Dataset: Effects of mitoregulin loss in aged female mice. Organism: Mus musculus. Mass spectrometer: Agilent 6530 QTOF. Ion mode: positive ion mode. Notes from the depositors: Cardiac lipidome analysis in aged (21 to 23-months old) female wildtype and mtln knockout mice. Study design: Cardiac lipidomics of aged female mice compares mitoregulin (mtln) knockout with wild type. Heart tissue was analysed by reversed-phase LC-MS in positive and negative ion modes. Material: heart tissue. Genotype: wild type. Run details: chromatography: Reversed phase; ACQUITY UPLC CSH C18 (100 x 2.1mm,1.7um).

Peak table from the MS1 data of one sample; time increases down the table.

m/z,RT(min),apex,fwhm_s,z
883.785,14.85,2.3e3,9,-
1244.153,14.85,2.2e3,16,1
1044.994,14.86,2.9e4,6,1
1056.996,14.86,2.9e4,6,1
1071.010,14.86,2.7e4,5,1
331.162,14.86,2.0e4,18,-
909.872,14.86,1.4e4,5,1
968.897,14.86,1.3e4,10,1
963.914,14.86,9.5e3,4,-
1020.952,14.86,7.2e3,9,-
211.194,14.86,7.1e3,18,-
391.286,14.86,4.5e3,33,-
896.785,14.86,4.3e3,7,1
1125.051,14.86,3.0e3,7,1
1168.125,14.86,2.1e3,5,-
1097.022,14.87,2.4e4,4,1
860.844,14.87,3.4e3,3,1
834.823,14.87,3.2e3,4,-
1157.046,14.87,2.9e3,8,1
1183.065,14.87,2.6e3,9,1
1141.049,14.87,2.1e3,7,1
1080.008,14.87,2.0e3,6,-
239.225,14.89,8.4e3,18,-
1038.956,14.89,8.4e3,10,1
1064.979,14.89,4.8e3,16,1
241.223,14.89,2.8e3,18,-
1131.062,14.89,2.7e3,4,-
515.428,14.89,2.5e3,18,-
1109.022,14.89,2.4e3,11,1
974.921,14.90,2.4e4,9,1
948.896,14.90,1.4e4,6,1
922.864,14.90,7.7e3,5,-
977.952,14.90,5.1e3,4,-
923.855,14.90,5.0e3,5,-
332.165,14.90,3.3e3,17,-
1027.955,14.90,3.2e3,5,-
501.412,14.90,2.5e3,18,-
1123.037,14.90,2.3e3,11,1
529.447,14.90,2.0e3,18,-
1110.024,14.90,2.0e3,8,-
918.887,14.91,2.2e4,4,1
944.899,14.91,1.9e4,4,1
892.871,14.91,1.9e4,4,1
1000.932,14.91,1.5e4,4,-
970.908,14.91,1.2e4,4,1
866.848,14.91,7.7e3,5,1
318.149,14.91,6.6e3,18,-
1028.985,14.91,6.5e3,4,1
1003.971,14.91,5.6e3,5,-
1056.007,14.91,2.4e3,4,-
172.883,14.91,2.1e3,15,-
1021.947,14.92,3.7e3,7,-
326.256,14.92,1.9e3,19,-
316.323,14.93,9.4e3,33,-
227.207,14.93,4.3e3,18,-
492.407,14.93,3.2e3,31,-
252.229,14.93,3.0e3,18,-
288.290,14.95,2.1e4,40,-
1015.954,14.95,1.7e4,3,-
963.923,14.95,1.5e4,4,-
1059.005,14.95,1.3e4,13,1
1085.023,14.95,7.8e3,4,1
1033.987,14.95,5.4e3,8,-
1048.002,14.95,5.0e3,4,-
991.937,14.95,3.7e3,4,-
938.887,14.95,2.6e3,4,-
213.191,14.95,2.4e3,21,-
1101.044,14.95,2.3e3,4,-
1111.034,14.95,2.3e3,6,1
228.106,14.96,2.4e3,28,-
256.183,15.00,4.8e3,4,-
238.219,15.02,2.2e3,4,-
225.213,15.03,1.3e4,6,-
1279.183,15.06,1.5e4,4,1
211.193,15.06,7.0e3,155,-
974.947,15.06,3.5e3,6,1
958.886,15.06,3.0e3,18,1
968.873,15.06,2.9e3,11,1
1057.005,15.06,2.2e3,4,-
896.775,15.06,2.0e3,29,-
284.177,15.06,1.9e3,37,-
764.575,15.08,8.8e3,155,-
948.926,15.08,3.9e3,5,-
960.905,15.08,3.7e3,14,-
289.114,15.08,3.3e3,29,-
213.190,15.08,2.6e3,154,-
956.873,15.08,2.0e3,14,1
983.896,15.08,1.9e3,18,-
288.290,15.09,2.3e4,155,-
316.321,15.09,1.0e4,154,-
1246.164,15.09,6.4e3,4,1
944.869,15.09,2.8e3,16,1
240.153,15.09,2.7e3,38,-
975.938,15.09,2.4e3,5,-
949.916,15.09,2.4e3,5,-
1285.129,15.09,2.4e3,5,-
1269.169,15.09,2.2e3,5,-
985.906,15.09,2.0e3,23,-
1233.144,15.10,3.7e3,5,-
1046.001,15.10,2.9e3,7,1
947.890,15.10,2.1e3,15,-
1235.150,15.10,2.0e3,5,-
1115.067,15.10,1.9e3,6,1
1193.111,15.10,1.9e3,7,1
750.559,15.11,5.4e3,156,-
1097.034,15.11,3.1e3,6,1
970.885,15.11,3.1e3,18,1
1071.020,15.11,3.1e3,6,1
121.122,15.12,5.0e3,180,-
1123.045,15.12,3.2e3,4,1
356.352,15.12,2.6e3,155,-
1223.124,15.14,2.5e3,4,1
1329.232,15.15,2.8e3,5,1
1111.046,15.15,2.1e3,4,1
1345.230,15.16,9.3e3,4,1
1125.057,15.18,4.1e3,5,1
1073.030,15.18,2.0e3,11,1
1099.053,15.19,2.3e3,12,1
1291.183,15.23,7.9e3,4,1
751.563,15.24,3.1e3,155,-
388.255,15.25,2.7e3,157,-
1127.070,15.25,2.5e3,9,1
1399.311,15.27,1.1e4,4,1
765.578,15.28,4.7e3,155,-
1359.244,15.32,3.1e3,5,1
326.254,15.36,2.0e3,36,-
172.883,15.42,2.6e3,147,-
317.324,15.50,2.5e3,76,-
1505.352,15.51,2.8e3,5,1
1573.417,15.61,5.5e3,5,1
228.105,15.68,3.3e3,156,-
107.967,15.69,3.0e3,148,-
289.293,15.87,4.7e3,153,-
478.389,15.88,4.0e3,155,-
240.153,15.89,2.1e3,18,-
326.254,15.89,2.1e3,120,-
226.212,15.92,1.8e3,88,-
284.177,15.94,1.9e3,62,-
549.507,16.36,3.6e3,154,-
492.405,16.65,3.3e3,155,-
663.455,16.90,2.1e3,155,-
216.923,16.96,2.2e3,124,-
266.243,16.98,2.0e3,91,-
487.393,17.05,2.1e3,154,-
332.164,17.18,3.3e3,156,-
548.504,17.20,8.7e3,154,-
330.335,17.22,2.7e3,156,-
391.285,17.23,4.5e3,154,-
501.409,17.29,3.4e3,154,-
266.244,17.33,2.1e3,28,-
239.224,17.36,9.9e3,155,-
529.441,17.39,2.7e3,151,-
515.425,17.43,3.9e3,154,-
331.161,17.46,1.9e4,155,-
226.212,17.47,2.0e3,50,-
227.206,17.52,4.5e3,156,-
241.222,17.53,3.4e3,154,1
252.228,17.53,2.7e3,154,-
358.367,17.53,2.5e3,154,1
225.209,17.55,1.3e4,155,-
242.284,17.61,4.5e3,157,1
113.107,17.61,2.6e3,93,-
261.131,17.62,1.4e4,103,1
132.139,17.62,2.8e3,185,-
217.104,17.65,2.2e4,42,1
226.951,17.65,8.0e3,6,-
365.107,17.65,5.6e3,5,1
305.157,17.65,4.7e3,63,1
233.079,17.65,3.2e3,7,-
277.105,17.65,2.5e3,9,1
430.915,17.65,2.3e3,4,-
362.926,17.65,1.9e3,6,-
158.963,17.65,1.8e3,9,-
146.165,17.66,3.8e3,4,-
498.902,17.66,2.1e3,6,-
527.158,17.66,1.9e3,4,1
566.889,17.66,1.8e3,5,-
140.068,17.71,1.9e3,7,-
